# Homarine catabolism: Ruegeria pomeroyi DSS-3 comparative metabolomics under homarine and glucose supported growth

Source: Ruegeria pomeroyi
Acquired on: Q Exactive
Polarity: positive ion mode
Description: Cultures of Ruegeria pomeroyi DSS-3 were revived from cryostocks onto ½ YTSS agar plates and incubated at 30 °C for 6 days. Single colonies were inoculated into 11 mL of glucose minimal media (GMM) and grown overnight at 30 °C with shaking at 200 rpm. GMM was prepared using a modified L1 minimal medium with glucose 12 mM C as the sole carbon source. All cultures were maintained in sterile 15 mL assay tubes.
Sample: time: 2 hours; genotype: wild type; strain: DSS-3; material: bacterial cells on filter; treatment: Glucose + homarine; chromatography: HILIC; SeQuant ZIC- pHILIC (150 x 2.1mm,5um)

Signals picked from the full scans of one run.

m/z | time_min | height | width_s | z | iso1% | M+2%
139.0866 | 9.05 | 3.8e4 | 10 | - | - | -
96.0561 | 9.05 | 3.7e4 | 8 | - | - | -
188.0925 | 9.05 | 3.5e4 | 5 | - | - | -
121.0762 | 9.05 | 3.1e4 | 14 | - | - | -
233.1125 | 9.05 | 2.9e4 | 26 | - | - | -
133.0762 | 9.05 | 2.2e4 | 15 | - | - | -
312.9869 | 9.06 | 1.6e4 | 20 | - | - | -
313.9833 | 9.09 | 5.4e4 | 36 | - | - | -
169.0934 | 9.09 | 2.0e4 | 20 | - | - | -
735.9936 | 9.11 | 2.0e4 | 17 | - | - | -
199.1806 | 9.11 | 2.0e4 | 84 | - | - | -
168.1232 | 9.11 | 1.7e4 | 9 | - | - | -
128.1436 | 9.12 | 4.5e4 | 32 | - | - | -
245.0957 | 9.12 | 2.1e4 | 11 | - | - | -
186.1853 | 9.15 | 1.7e4 | 23 | - | - | -
135.1017 | 9.15 | 1.6e4 | 21 | - | - | -
415.5575 | 9.19 | 1.6e4 | 8 | - | - | -
133.0623 | 9.20 | 4.7e4 | 4 | - | - | -
183.1857 | 9.20 | 2.1e4 | 21 | - | - | -
134.0966 | 9.20 | 1.8e4 | 10 | - | - | -
224.1281 | 9.22 | 6.8e4 | 16 | - | - | -
142.0802 | 9.25 | 1.0e5 | 6 | - | - | -
198.0107 | 9.25 | 9.1e4 | 64 | - | - | -
124.1003 | 9.25 | 7.1e4 | 6 | - | - | -
138.0663 | 9.25 | 5.7e4 | 5 | - | - | -
218.1024 | 9.25 | 5.0e4 | 25 | - | - | -
141.0660 | 9.25 | 4.8e4 | 16 | - | - | -
125.0824 | 9.26 | 1.6e5 | 4 | - | - | -
85.0767 | 9.26 | 1.5e5 | 4 | - | - | -
111.0921 | 9.26 | 1.5e5 | 4 | - | - | -
151.0978 | 9.26 | 1.3e5 | 4 | - | - | -
126.0664 | 9.26 | 1.3e5 | 6 | - | - | -
126.1028 | 9.26 | 1.2e5 | 4 | - | - | -
181.0115 | 9.26 | 1.2e5 | 4 | - | - | -
117.0666 | 9.26 | 1.1e5 | 4 | - | - | -
102.0667 | 9.26 | 1.1e5 | 6 | - | - | -
125.0711 | 9.26 | 1.1e5 | 4 | - | - | -
145.0973 | 9.26 | 1.0e5 | 4 | - | - | -
113.0713 | 9.26 | 9.3e4 | 4 | - | - | -
604.0650 | 9.26 | 9.0e4 | 36 | - | - | -
89.0715 | 9.26 | 8.9e4 | 5 | - | - | -
84.0562 | 9.26 | 8.2e4 | 4 | - | - | -
127.0868 | 9.26 | 7.5e4 | 5 | - | - | -
100.0511 | 9.26 | 7.2e4 | 6 | - | - | -
69.0455 | 9.26 | 6.9e4 | 6 | - | - | -
232.1194 | 9.26 | 6.6e4 | 7 | - | - | -
114.0666 | 9.26 | 5.3e4 | 6 | - | - | -
176.0926 | 9.26 | 4.5e4 | 6 | - | - | -
277.1396 | 9.26 | 4.4e4 | 10 | - | - | -
198.0623 | 9.26 | 4.3e4 | 12 | - | - | -
129.0661 | 9.26 | 4.2e4 | 5 | - | - | -
168.0691 | 9.26 | 3.2e4 | 12 | - | - | -
233.1130 | 9.26 | 2.8e4 | 8 | - | - | -
200.0076 | 9.26 | 2.6e4 | 6 | - | - | -
167.1544 | 9.26 | 2.4e4 | 18 | - | - | -
554.5367 | 9.26 | 2.4e4 | 20 | - | - | -
210.1127 | 9.28 | 5.5e4 | 13 | - | - | -
232.0440 | 9.28 | 3.0e4 | 33 | - | - | -
181.9990 | 9.28 | 2.5e4 | 15 | - | - | -
179.1261 | 9.28 | 2.5e4 | 34 | - | - | -
142.1228 | 9.28 | 2.4e4 | 33 | - | - | -
312.5471 | 9.29 | 8.2e4 | 10 | - | - | -
664.0579 | 9.29 | 7.3e4 | 32 | - | - | -
449.0490 | 9.29 | 4.6e4 | 26 | - | - | -
787.1670 | 9.29 | 3.6e4 | 18 | - | - | -
821.0694 | 9.29 | 3.5e4 | 30 | - | - | -
102.0343 | 9.29 | 2.1e4 | 9 | - | - | -
173.1285 | 9.29 | 1.9e4 | 6 | - | - | -
123.1000 | 9.31 | 1.6e5 | 286 | - | - | -
416.5565 | 9.31 | 6.2e4 | 10 | - | - | -
878.0668 | 9.31 | 4.5e4 | 26 | 1 | 40 | -
525.5587 | 9.31 | 4.1e4 | 18 | - | - | -
731.9989 | 9.31 | 2.8e4 | 25 | - | - | -
115.0951 | 9.31 | 2.6e4 | 6 | - | - | -
527.5557 | 9.31 | 2.3e4 | 15 | - | - | -
442.0599 | 9.32 | 2.0e5 | 41 | - | - | -
872.0772 | 9.32 | 1.6e5 | 24 | - | - | -
337.0513 | 9.32 | 8.2e4 | 11 | - | - | -
133.0609 | 9.32 | 6.5e4 | 31 | - | - | -
289.0412 | 9.32 | 6.2e4 | 33 | - | - | -
713.5660 | 9.32 | 5.1e4 | 31 | - | - | -
819.0735 | 9.32 | 5.1e4 | 4 | - | - | -
144.1020 | 9.32 | 4.9e4 | 27 | - | - | -
363.5534 | 9.32 | 4.9e4 | 29 | - | - | -
115.0505 | 9.32 | 4.4e4 | 24 | - | - | -
502.0522 | 9.32 | 4.3e4 | 26 | - | - | -
422.5476 | 9.32 | 3.5e4 | 14 | - | - | -
345.0028 | 9.32 | 3.4e4 | 52 | - | - | -
724.0131 | 9.32 | 3.4e4 | 35 | - | - | -
226.8097 | 9.32 | 2.9e4 | 25 | - | - | -
98.9847 | 9.32 | 2.6e4 | 6 | - | - | -
228.2324 | 9.32 | 2.3e4 | 6 | - | - | -
311.5483 | 9.34 | 1.3e5 | 24 | - | - | -
447.0521 | 9.34 | 1.2e5 | 31 | - | - | -
718.0219 | 9.34 | 1.2e5 | 58 | - | - | -
420.5507 | 9.34 | 1.1e5 | 33 | - | - | -
603.0662 | 9.34 | 1.1e5 | 31 | - | - | -
720.0190 | 9.34 | 1.0e5 | 48 | - | - | -
786.1646 | 9.34 | 9.4e4 | 18 | - | - | -
720.0561 | 9.34 | 8.5e4 | 37 | - | - | -
457.1121 | 9.34 | 7.5e4 | 23 | - | - | -
505.0483 | 9.34 | 6.8e4 | 34 | - | - | -
552.5595 | 9.34 | 6.8e4 | 26 | - | - | -
554.5570 | 9.34 | 6.4e4 | 23 | - | - | -
123.0443 | 9.34 | 5.5e4 | 20 | - | - | -
558.0516 | 9.34 | 4.8e4 | 8 | - | - | -
194.0481 | 9.34 | 4.7e4 | 11 | - | - | -
452.0451 | 9.34 | 3.7e4 | 40 | - | - | -
577.5632 | 9.34 | 3.6e4 | 19 | - | - | -
191.1110 | 9.34 | 2.5e4 | 6 | - | - | -
392.0519 | 9.36 | 7.5e4 | 14 | - | - | -
421.5492 | 9.36 | 6.5e4 | 25 | - | - | -
249.1963 | 9.36 | 6.2e4 | 23 | - | - | -
179.1625 | 9.36 | 2.8e4 | 31 | - | - | -
107.0707 | 9.36 | 2.1e4 | 4 | - | - | -
446.5529 | 9.36 | 1.7e4 | 12 | - | - | -
553.5584 | 9.37 | 7.3e4 | 26 | - | - | -
526.5569 | 9.37 | 4.3e4 | 11 | - | - | -
119.0494 | 9.37 | 3.8e4 | 9 | - | - | -
106.0530 | 9.37 | 3.4e4 | 32 | - | - | -
123.0807 | 9.37 | 3.0e4 | 9 | - | - | -
314.5442 | 9.37 | 2.5e4 | 30 | - | - | -
609.0576 | 9.39 | 1.4e5 | 37 | - | - | -
165.0548 | 9.39 | 1.1e5 | 12 | - | - | -
472.5559 | 9.39 | 8.3e4 | 21 | - | - | -
159.1148 | 9.39 | 7.1e4 | 11 | - | - | -
291.1187 | 9.39 | 6.7e4 | 14 | - | - | -
470.5584 | 9.39 | 5.3e4 | 12 | - | - | -
739.5687 | 9.39 | 5.0e4 | 17 | - | - | -
740.5668 | 9.39 | 4.5e4 | 11 | - | - | -
173.0559 | 9.39 | 4.0e4 | 19 | - | - | -
474.5526 | 9.39 | 4.0e4 | 27 | - | - | -
226.8062 | 9.39 | 3.4e4 | 12 | - | - | -
733.9959 | 9.39 | 3.4e4 | 32 | - | - | -
523.5620 | 9.39 | 2.8e4 | 14 | - | - | -
142.0864 | 9.39 | 2.7e4 | 22 | - | - | -
183.0348 | 9.39 | 2.6e4 | 29 | - | - | -
200.0077 | 9.39 | 2.5e4 | 6 | - | - | -
112.0761 | 9.39 | 2.0e4 | 10 | - | - | -
283.0500 | 9.40 | 1.6e5 | 39 | - | - | -
389.0564 | 9.40 | 1.1e5 | 41 | - | - | -
714.0291 | 9.40 | 6.1e4 | 35 | - | - | -
157.0974 | 9.40 | 6.1e4 | 15 | - | - | -
870.0795 | 9.40 | 6.0e4 | 12 | - | - | -
367.5475 | 9.40 | 5.7e4 | 17 | - | - | -
152.0568 | 9.40 | 5.5e4 | 15 | - | - | -
397.0448 | 9.40 | 4.7e4 | 32 | - | - | -
817.0761 | 9.40 | 3.7e4 | 25 | - | - | -
201.0920 | 9.40 | 3.0e4 | 7 | - | - | -
336.3261 | 9.40 | 2.8e4 | 13 | - | - | -
120.0960 | 9.40 | 2.7e4 | 10 | - | - | -
875.5695 | 9.40 | 2.5e4 | 20 | - | - | -
725.0497 | 9.40 | 2.5e4 | 17 | - | - | -
576.5645 | 9.40 | 2.3e4 | 18 | - | - | -
199.1806 | 9.40 | 2.2e4 | 6 | - | - | -
124.1120 | 9.40 | 2.1e4 | 8 | - | - | -
445.0551 | 9.42 | 1.8e5 | 32 | - | - | -
418.5535 | 9.42 | 1.7e5 | 31 | - | - | -
495.0631 | 9.42 | 1.5e5 | 34 | - | - | -
136.0758 | 9.42 | 1.4e5 | 21 | 1 | 14 | -
662.0609 | 9.42 | 1.4e5 | 40 | - | - | -
716.0250 | 9.42 | 1.0e5 | 59 | - | - | -
93.0220 | 9.42 | 8.0e4 | 155 | - | - | -
711.5685 | 9.42 | 5.8e4 | 19 | - | - | -
214.0995 | 9.42 | 5.5e4 | 6 | - | - | -
394.0488 | 9.42 | 5.1e4 | 25 | - | - | -
147.0441 | 9.42 | 3.9e4 | 16 | - | - | -
75.0972 | 9.42 | 2.8e4 | 10 | - | - | -
107.0496 | 9.42 | 2.0e4 | 10 | - | - | -
154.0445 | 9.42 | 1.7e4 | 8 | - | - | -
875.0728 | 9.43 | 1.4e5 | 25 | - | - | -
723.0524 | 9.43 | 1.1e5 | 40 | - | - | -
871.0786 | 9.43 | 9.7e4 | 25 | - | - | -
557.0532 | 9.43 | 9.6e4 | 26 | - | - | -
76.1035 | 9.43 | 6.2e4 | 14 | - | - | -
551.5612 | 9.43 | 5.8e4 | 28 | - | - | -
611.0547 | 9.43 | 5.3e4 | 26 | - | - | -
91.0548 | 9.43 | 5.1e4 | 28 | - | - | -
473.5540 | 9.43 | 4.8e4 | 35 | - | - | -
578.5616 | 9.43 | 4.6e4 | 15 | - | - | -
309.5515 | 9.43 | 3.6e4 | 6 | - | - | -
213.0939 | 9.43 | 3.5e4 | 39 | - | - | -
823.0669 | 9.43 | 2.5e4 | 32 | - | - | -
417.5550 | 9.45 | 1.2e5 | 30 | - | - | -
555.5556 | 9.45 | 3.8e4 | 28 | - | - | -
95.0497 | 9.45 | 3.7e4 | 29 | - | - | -
738.5702 | 9.45 | 3.7e4 | 21 | - | - | -
115.1234 | 9.45 | 2.6e4 | 99 | - | - | -
176.0709 | 9.45 | 2.5e4 | 7 | - | - | -
195.1210 | 9.46 | 1.7e5 | 16 | - | - | -
181.0377 | 9.46 | 1.7e5 | 40 | - | - | -
365.5504 | 9.46 | 1.1e5 | 24 | - | - | -
284.0991 | 9.46 | 5.5e4 | 15 | - | - | -
524.5600 | 9.46 | 3.1e4 | 26 | - | - | -
95.0190 | 9.46 | 2.9e4 | 102 | - | - | -
368.5460 | 9.46 | 2.4e4 | 17 | - | - | -
111.0669 | 9.46 | 2.4e4 | 17 | - | - | -
660.0642 | 9.48 | 1.8e5 | 37 | - | - | -
874.0745 | 9.48 | 1.7e5 | 26 | - | - | -
73.0768 | 9.48 | 1.6e5 | 4 | - | - | -
419.5522 | 9.48 | 1.6e5 | 31 | - | - | -
873.0754 | 9.48 | 1.4e5 | 33 | - | - | -
608.0594 | 9.48 | 1.0e5 | 34 | - | - | -
161.0922 | 9.48 | 9.6e4 | 16 | - | - | -
344.0416 | 9.48 | 6.8e4 | 36 | - | - | -
310.5501 | 9.48 | 6.8e4 | 22 | - | - | -
270.1483 | 9.48 | 6.2e4 | 39 | - | - | -
548.0666 | 9.48 | 4.8e4 | 22 | - | - | -
71.0378 | 9.48 | 4.8e4 | 22 | - | - | -
666.0552 | 9.48 | 3.6e4 | 37 | - | - | -
188.0919 | 9.48 | 2.7e4 | 12 | - | - | -
102.0668 | 9.48 | 2.6e4 | 4 | - | - | -
111.0809 | 9.48 | 2.4e4 | 13 | - | - | -
132.1021 | 9.48 | 2.2e4 | 6 | - | - | -
658.0670 | 9.49 | 1.9e5 | 38 | - | - | -
339.0485 | 9.49 | 1.7e5 | 21 | - | - | -
549.0651 | 9.49 | 9.3e4 | 24 | - | - | -
341.0453 | 9.49 | 6.3e4 | 25 | - | - | -
708.0742 | 9.49 | 6.2e4 | 36 | - | - | -
471.5568 | 9.49 | 6.1e4 | 14 | - | - | -
712.5679 | 9.49 | 5.4e4 | 24 | - | - | -
61.0485 | 9.49 | 4.7e4 | 45 | - | - | -
528.5545 | 9.49 | 2.9e4 | 8 | - | - | -
874.5722 | 9.49 | 2.6e4 | 27 | - | - | -
198.0891 | 9.49 | 2.4e4 | 10 | - | - | -
710.5696 | 9.49 | 1.9e4 | 8 | - | - | -
279.1010 | 9.51 | 1.8e5 | 13 | - | - | -
169.0722 | 9.51 | 8.0e4 | 16 | - | - | -
313.5458 | 9.51 | 5.8e4 | 27 | - | - | -
343.0058 | 9.51 | 3.2e4 | 49 | - | - | -
183.9962 | 9.51 | 2.8e4 | 34 | - | - | -
171.1381 | 9.51 | 2.4e4 | 57 | - | - | -
555.5353 | 9.51 | 2.2e4 | 16 | - | - | -
187.1078 | 9.51 | 1.6e4 | 6 | - | - | -
606.0620 | 9.53 | 1.9e5 | 32 | - | - | -
503.0512 | 9.53 | 1.8e5 | 37 | - | - | -
287.0441 | 9.53 | 1.7e5 | 38 | - | - | -
450.0480 | 9.53 | 1.6e5 | 38 | - | - | -
876.0716 | 9.53 | 1.2e5 | 27 | 1 | 62 | -
443.0583 | 9.53 | 4.5e4 | 38 | - | - | -
741.5650 | 9.53 | 3.8e4 | 16 | 1 | 60 | -
550.5626 | 9.53 | 3.5e4 | 20 | - | - | -
601.0697 | 9.53 | 2.6e4 | 35 | - | - | -
119.0834 | 9.53 | 2.1e4 | 43 | - | - | -
504.0129 | 9.53 | 2.0e4 | 11 | - | - | -
109.0765 | 9.53 | 2.0e4 | 4 | - | - | -
395.0476 | 9.54 | 1.4e5 | 35 | - | - | -
656.0696 | 9.54 | 9.8e4 | 34 | - | - | -
366.5491 | 9.54 | 7.3e4 | 33 | - | - | -
722.0165 | 9.54 | 6.6e4 | 49 | - | - | -
610.0558 | 9.54 | 5.6e4 | 12 | - | - | -
714.5645 | 9.54 | 5.1e4 | 24 | - | - | -
580.5587 | 9.54 | 4.8e4 | 29 | 1 | 54 | -
819.0731 | 9.54 | 4.0e4 | 14 | - | - | -
654.0726 | 9.54 | 3.8e4 | 23 | - | - | -
88.0642 | 9.54 | 3.5e4 | 35 | - | - | -
60.0674 | 9.54 | 3.0e4 | 13 | - | - | -
527.5565 | 9.54 | 2.8e4 | 10 | - | - | -
158.9812 | 9.54 | 1.8e4 | 22 | - | - | -
341.0089 | 9.54 | 1.8e4 | 14 | - | - | -
156.0326 | 9.56 | 6.6e4 | 20 | - | - | -
166.0864 | 9.56 | 6.5e4 | 18 | - | - | -
579.5603 | 9.56 | 4.9e4 | 22 | - | - | -
716.5608 | 9.56 | 2.6e4 | 10 | - | - | -
200.0078 | 9.56 | 2.4e4 | 23 | - | - | -
605.5622 | 9.56 | 2.2e4 | 8 | - | - | -
306.0487 | 9.56 | 1.6e4 | 7 | - | - | -
364.5519 | 9.57 | 8.5e4 | 27 | - | - | -
215.0878 | 9.57 | 1.8e4 | 18 | - | - | -
124.0760 | 9.57 | 1.7e4 | 79 | - | - | -
294.1295 | 9.59 | 5.0e4 | 18 | - | - | -
735.9935 | 9.59 | 2.1e4 | 18 | - | - | -
507.0465 | 9.59 | 2.1e4 | 10 | - | - | -
198.1280 | 9.59 | 2.1e4 | 20 | - | - | -
553.5379 | 9.59 | 1.7e4 | 7 | - | - | -
84.0580 | 9.60 | 2.9e4 | 40 | - | - | -
152.0707 | 9.62 | 2.4e4 | 15 | - | - | -
879.0653 | 9.62 | 1.7e4 | 9 | - | - | -
97.0766 | 9.63 | 1.6e5 | 4 | - | - | -
141.0739 | 9.63 | 1.3e5 | 4 | - | - | -
112.0873 | 9.63 | 9.7e4 | 6 | - | - | -
156.9841 | 9.63 | 5.4e4 | 32 | - | - | -
661.0612 | 9.63 | 2.7e4 | 15 | - | - | -
554.5366 | 9.63 | 2.2e4 | 10 | - | - | -
230.0472 | 9.63 | 2.1e4 | 14 | - | - | -
169.0357 | 9.65 | 3.2e4 | 13 | - | - | -
230.2480 | 9.65 | 2.8e4 | 91 | - | - | -
60.0673 | 9.65 | 2.1e4 | 6 | - | - | -
148.0970 | 9.70 | 6.4e4 | 19 | - | - | -
153.0739 | 9.71 | 2.5e4 | 35 | - | - | -
181.9990 | 9.73 | 2.8e4 | 10 | - | - | -
142.1228 | 9.73 | 2.3e4 | 60 | - | - | -
314.9830 | 9.74 | 1.6e4 | 5 | - | - | -
60.0582 | 9.76 | 1.4e5 | 43 | - | - | -
230.1025 | 9.76 | 9.4e4 | 10 | - | - | -
248.1261 | 9.76 | 3.4e4 | 11 | - | - | -
209.9874 | 9.76 | 2.1e4 | 23 | - | - | -
144.1384 | 9.76 | 1.7e4 | 7 | - | - | -
184.0970 | 9.77 | 5.2e4 | 11 | - | - | -
165.1024 | 9.77 | 2.4e4 | 14 | - | - | -
392.2877 | 9.77 | 2.3e4 | 33 | - | - | -
818.3272 | 9.79 | 2.1e4 | 26 | - | - | -
545.8878 | 9.79 | 2.0e4 | 10 | 3 | 104 | -
269.9766 | 9.79 | 1.8e4 | 18 | - | - | -
102.0667 | 9.81 | 1.7e5 | 4 | - | - | -
85.0767 | 9.81 | 1.7e5 | 4 | - | - | -
117.0662 | 9.81 | 1.4e5 | 5 | - | - | -
89.0716 | 9.81 | 1.4e5 | 5 | - | - | -
103.0871 | 9.81 | 1.3e5 | 5 | - | - | -
111.0921 | 9.81 | 1.1e5 | 6 | - | - | -
126.1029 | 9.81 | 1.1e5 | 4 | - | - | -
69.0455 | 9.81 | 1.0e5 | 5 | - | - | -
84.0563 | 9.81 | 1.0e5 | 5 | - | - | -
113.0713 | 9.81 | 9.2e4 | 6 | - | - | -
126.0664 | 9.81 | 8.7e4 | 6 | - | - | -
89.0352 | 9.81 | 8.5e4 | 17 | - | - | -
128.0821 | 9.81 | 8.2e4 | 5 | - | - | -
115.0870 | 9.81 | 8.2e4 | 10 | - | - | -
99.0558 | 9.81 | 7.6e4 | 93 | - | - | -
156.0769 | 9.81 | 6.5e4 | 4 | - | - | -
100.0511 | 9.81 | 6.4e4 | 6 | - | - | -
117.1026 | 9.81 | 5.9e4 | 9 | - | - | -
168.0691 | 9.81 | 5.1e4 | 7 | - | - | -
142.0797 | 9.81 | 5.0e4 | 5 | - | - | -
100.0875 | 9.81 | 5.0e4 | 8 | - | - | -
138.0663 | 9.81 | 4.9e4 | 7 | - | - | -
99.0922 | 9.81 | 4.4e4 | 8 | - | - | -
130.0613 | 9.81 | 3.7e4 | 12 | - | - | -
129.1025 | 9.81 | 3.6e4 | 7 | - | - | -
85.0403 | 9.81 | 3.5e4 | 5 | - | - | -
159.1210 | 9.81 | 2.8e4 | 5 | - | - | -
114.0554 | 9.81 | 2.7e4 | 34 | - | - | -
132.0770 | 9.81 | 2.6e4 | 10 | - | - | -
162.1126 | 9.81 | 2.3e4 | 22 | - | - | -
137.1075 | 9.81 | 2.1e4 | 31 | - | - | -
65.0268 | 9.81 | 1.6e4 | 19 | - | - | -
140.0819 | 9.82 | 1.5e5 | 6 | - | - | -
269.1110 | 9.82 | 1.4e5 | 10 | - | - | -
140.0109 | 9.82 | 5.2e4 | 12 | - | - | -
173.0212 | 9.82 | 3.1e4 | 8 | - | - | -
285.0849 | 9.82 | 2.0e4 | 12 | - | - | -
325.1061 | 9.82 | 1.8e4 | 14 | - | - | -
211.9846 | 9.82 | 1.6e4 | 11 | - | - | -
141.0739 | 9.84 | 1.8e5 | 6 | - | - | -
124.0872 | 9.84 | 1.3e5 | 6 | - | - | -
122.0716 | 9.84 | 1.3e5 | 6 | - | - | -
110.0717 | 9.84 | 1.3e5 | 6 | - | - | -
98.9847 | 9.84 | 1.0e5 | 12 | - | - | -
154.0976 | 9.84 | 7.7e4 | 7 | - | - | -
125.0824 | 9.84 | 7.5e4 | 30 | - | - | -
826.1287 | 9.84 | 7.3e4 | 25 | - | - | -
136.0871 | 9.84 | 7.1e4 | 7 | - | - | -
151.0978 | 9.84 | 6.8e4 | 5 | - | - | -
244.1182 | 9.84 | 6.2e4 | 10 | - | - | -
146.0925 | 9.84 | 5.7e4 | 5 | - | - | -
169.1085 | 9.84 | 5.7e4 | 8 | - | - | -
109.0765 | 9.84 | 4.6e4 | 8 | - | - | -
100.0398 | 9.84 | 4.5e4 | 22 | - | - | -
150.1028 | 9.84 | 4.5e4 | 7 | - | - | -
226.1076 | 9.84 | 4.1e4 | 10 | - | - | -
152.0820 | 9.84 | 4.0e4 | 7 | - | - | -
153.0772 | 9.84 | 4.0e4 | 7 | - | - | -
166.0977 | 9.84 | 3.7e4 | 8 | - | - | -
220.1193 | 9.84 | 3.7e4 | 8 | - | - | -
206.1030 | 9.84 | 3.3e4 | 8 | - | - | -
148.0871 | 9.84 | 3.0e4 | 5 | - | - | -
108.0560 | 9.84 | 2.9e4 | 13 | - | - | -
101.0351 | 9.84 | 2.2e4 | 10 | - | - | -
336.3263 | 9.84 | 2.1e4 | 73 | - | - | -
313.0747 | 9.84 | 2.0e4 | 8 | - | - | -
120.0560 | 9.84 | 1.8e4 | 20 | - | - | -
216.0960 | 9.84 | 1.7e4 | 12 | - | - | -
275.1753 | 9.84 | 1.6e4 | 19 | - | - | -
199.1695 | 9.84 | 1.6e4 | 24 | - | - | -
246.1338 | 9.84 | 1.5e4 | 56 | - | - | -
258.1102 | 9.84 | 1.5e4 | 10 | - | - | -
250.9880 | 9.85 | 6.3e4 | 11 | - | - | -
256.1657 | 9.85 | 2.8e4 | 21 | - | - | -
166.0500 | 9.85 | 1.9e4 | 17 | - | - | -
367.0713 | 9.85 | 1.8e4 | 11 | - | - | -
155.0873 | 9.85 | 1.7e4 | 12 | - | - | -
134.0966 | 9.85 | 1.5e4 | 10 | - | - | -
152.1072 | 9.85 | 1.5e4 | 8 | - | - | -
269.0398 | 9.87 | 1.5e5 | 10 | - | - | -
291.0217 | 9.87 | 7.4e4 | 10 | - | - | -
325.0351 | 9.87 | 5.1e4 | 8 | - | - | -
291.0928 | 9.87 | 3.9e4 | 8 | - | - | -
256.2637 | 9.87 | 3.3e4 | 23 | - | - | -
234.1854 | 9.87 | 2.7e4 | 36 | - | - | -
284.1971 | 9.87 | 2.2e4 | 25 | - | - | -
313.1759 | 9.87 | 2.1e4 | 30 | - | - | -
348.9805 | 9.87 | 2.0e4 | 8 | - | - | -
240.1080 | 9.87 | 1.9e4 | 12 | - | - | -
287.1240 | 9.87 | 1.7e4 | 11 | - | - | -
285.0136 | 9.87 | 1.6e4 | 9 | - | - | -
117.1139 | 9.88 | 6.4e4 | 7 | - | - | -
153.0904 | 9.88 | 6.4e4 | 10 | - | - | -
279.1189 | 9.88 | 6.3e4 | 13 | - | - | -
332.1455 | 9.88 | 5.0e4 | 13 | - | - | -
243.2069 | 9.88 | 1.7e4 | 43 | - | - | -
